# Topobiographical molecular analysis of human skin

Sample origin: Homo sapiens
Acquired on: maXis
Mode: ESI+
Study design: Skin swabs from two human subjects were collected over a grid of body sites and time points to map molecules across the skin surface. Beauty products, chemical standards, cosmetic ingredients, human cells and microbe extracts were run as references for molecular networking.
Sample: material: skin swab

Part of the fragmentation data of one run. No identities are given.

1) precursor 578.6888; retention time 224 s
# 60-100%
578.6837
# 25-60%
573.0073,573.3423,573.6709
# 5-25%
133.0862,177.1129,349.1810,437.2399,481.2580,525.2864,537.2926,569.3139,571.3524,571.6891,572.0231,574.0125,574.6592,574.9922,575.3259,575.6577,577.0322

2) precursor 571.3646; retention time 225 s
# 60-100%
571.3564
# 25-60%
133.0858,177.1131,221.1412,565.6826,566.0165
# 5-25%
101.0611,102.0663,124.0814,145.0856,239.1495,254.1373,265.1641,309.1844,525.2927,560.0049,566.3552,567.0181,567.6625,568.0032,568.3315,569.3063

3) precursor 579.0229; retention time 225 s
# 60-100%
577.0346,579.0166
# 25-60%
571.3550,571.6906,573.0081,573.3417,577.3643
# 5-25%
133.0863,177.1115,221.1366,349.1864,525.2848,566.0112,567.3202,569.3173,572.0273,572.6553,573.6766,574.0182,574.6583,574.9960,575.3351

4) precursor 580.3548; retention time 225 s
# 60-100%
580.3520
# 25-60%
133.0860,573.3424,578.6856
# 5-25%
124.0812,177.1117,221.1391,265.1634,310.1947,349.1826,385.2167,415.2546,565.6711,566.3369,573.0055,574.6736,575.0099,577.0317,577.3505,577.6996,578.0234,578.3306

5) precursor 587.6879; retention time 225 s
# 60-100%
586.0294
# 25-60%
133.0852,580.3572
# 5-25%
109.0672,124.0803,177.1118,221.1387,421.9083,481.2617,525.2884,537.2873,569.3099,574.6804,575.0080,580.6906,581.0237,581.3205,581.3630,582.0034,582.3337,582.6813,583.0128

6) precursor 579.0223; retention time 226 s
# 60-100%
133.0861,177.1119,577.0340,579.0146
# 25-60%
178.1140,221.1387,283.1750,309.1937,569.3161,571.3615,571.6906,573.0080,573.3397,574.6729,575.3442,575.6832,577.3612
# 5-25%
145.0863,265.1628,393.2076,537.2925,552.6570

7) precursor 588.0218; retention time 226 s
# 60-100%
586.0341,586.3619,588.0175
# 25-60%
133.0859,582.0012
# 5-25%
177.1128,221.1363,254.1415,265.1629,276.1528,349.1791,374.9026,403.9261,437.2337,525.2836,557.0264,569.3105,580.3556,580.6894,581.3627,582.3448,582.6695

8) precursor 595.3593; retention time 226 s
# 60-100%
593.6948,595.3575
# 25-60%
133.0854,177.1125,593.3555
# 5-25%
102.0678,210.1231,221.1384,243.1510,265.1625,525.2829,569.3151,580.6891,581.3143,587.6786,588.0243,588.3425,588.6779,589.3467,589.6841,591.7125,592.0383

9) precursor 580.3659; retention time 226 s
# 60-100%
133.0842,144.0747,177.1101,221.1388,574.6755
# 25-60%
89.0613,124.0811,232.1366,260.1442,265.1595,276.1524,280.8483,283.1487,355.2156,360.8698,361.8676,371.2228,436.7898,569.3218,573.0090,578.3602,578.6706

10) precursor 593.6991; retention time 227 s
# 60-100%
133.0860
# 25-60%
177.1126,221.1381,586.3630,588.0159,590.3528,591.7038
# 5-25%
102.0680,111.0725,265.1655,309.1952,349.1809,354.2211,397.2502,547.3235,569.3145,586.6940,589.3563,589.6749,590.0292,590.7059,592.0436

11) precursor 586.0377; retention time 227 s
# 60-100%
133.0865,177.1112,221.1387,586.0297
# 25-60%
102.0697,113.0562,199.1210,219.1252,239.1552,265.1638,283.1800,309.1908,353.2160,363.2190,415.2476,494.2816,503.3023,560.3347,580.3575,581.9971
# 5-25%
327.1994,582.6759

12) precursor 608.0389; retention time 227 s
# 60-100%
606.3828,608.0340
# 25-60%
133.0858,602.3573
# 5-25%
102.0673,177.1132,178.1160,221.1362,265.1634,437.2318,569.3043,595.3602,600.7037,601.0380,601.3757,602.6903,603.0244,604.0164,604.3484,604.6845,605.0215,605.3411
